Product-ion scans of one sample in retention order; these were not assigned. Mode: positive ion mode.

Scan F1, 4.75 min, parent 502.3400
strong (>30%): 340.282 382.292 502.335
medium (5-30%): 143.032 236.149 341.285 383.296 412.305 466.315 467.318
weak (<5%): 81.071 95.087 485.334 486.336

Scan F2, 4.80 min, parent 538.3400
strong (>30%): 236.149 538.336
medium (5-30%): 102.056 117.079 144.104 160.097 237.152 331.198 400.233 424.240 438.249 504.342 505.336 506.340

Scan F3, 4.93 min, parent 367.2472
strong (>30%): 151.112 275.200 293.211 367.246
medium (5-30%): 81.070 93.071 95.086 97.102 99.082 107.086 125.097 177.127 189.113 294.214

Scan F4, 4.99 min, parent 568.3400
strong (>30%): 278.154 510.300 511.304
medium (5-30%): 81.071 84.082 86.098 95.087 121.103 123.118 236.149 279.162 440.256 495.288 512.317

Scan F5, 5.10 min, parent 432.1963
strong (>30%): 155.070 205.043 273.106 301.101
medium (5-30%): 126.022 173.081 206.049 273.078 274.109 302.103
weak (<5%): 81.071 119.086 217.107 275.108

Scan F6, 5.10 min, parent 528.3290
strong (>30%): 441.261 442.264 528.329
medium (5-30%): 266.112 425.266 426.270 469.256
weak (<5%): 443.268 470.259

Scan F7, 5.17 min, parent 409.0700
strong (>30%): 252.999 254.003 254.996
medium (5-30%): 255.999 339.036 340.039 341.033 409.072
weak (<5%): 190.035 293.030 294.034 295.028

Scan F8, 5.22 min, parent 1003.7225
strong (>30%): 236.149 498.379 506.347
medium (5-30%): 144.102 237.152 331.199 480.368 488.337 499.382 507.351
weak (<5%): 218.139 481.372 489.340 508.353

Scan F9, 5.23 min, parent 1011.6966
strong (>30%): 236.149 506.348 507.351
medium (5-30%): 105.071 235.133 331.199 488.337
weak (<5%): 89.061 133.088 144.104 237.157 433.300 508.363 520.372

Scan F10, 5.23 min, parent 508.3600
strong (>30%): 236.149 237.152 508.355
medium (5-30%): 144.102 238.154 331.198 332.202 489.340 490.345
weak (<5%): 105.070 119.086 161.132 218.138 333.204

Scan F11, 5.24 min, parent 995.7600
strong (>30%): 236.149 480.368 498.379 499.383
medium (5-30%): 144.104 235.133 237.152 346.331 481.371
weak (<5%): 236.128 328.327 347.334 498.275 500.396

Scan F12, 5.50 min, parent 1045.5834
strong (>30%): 1045.586
medium (5-30%): 111.042 127.038 155.068 171.063 199.094 243.120 271.152 287.146 331.172 375.198 419.225 507.277 595.330

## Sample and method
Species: Zea mays
MS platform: Q-Exactive
Study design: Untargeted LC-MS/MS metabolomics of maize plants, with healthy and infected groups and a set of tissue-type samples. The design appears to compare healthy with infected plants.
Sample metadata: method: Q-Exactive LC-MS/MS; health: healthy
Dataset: 3D-Maize I
Accession: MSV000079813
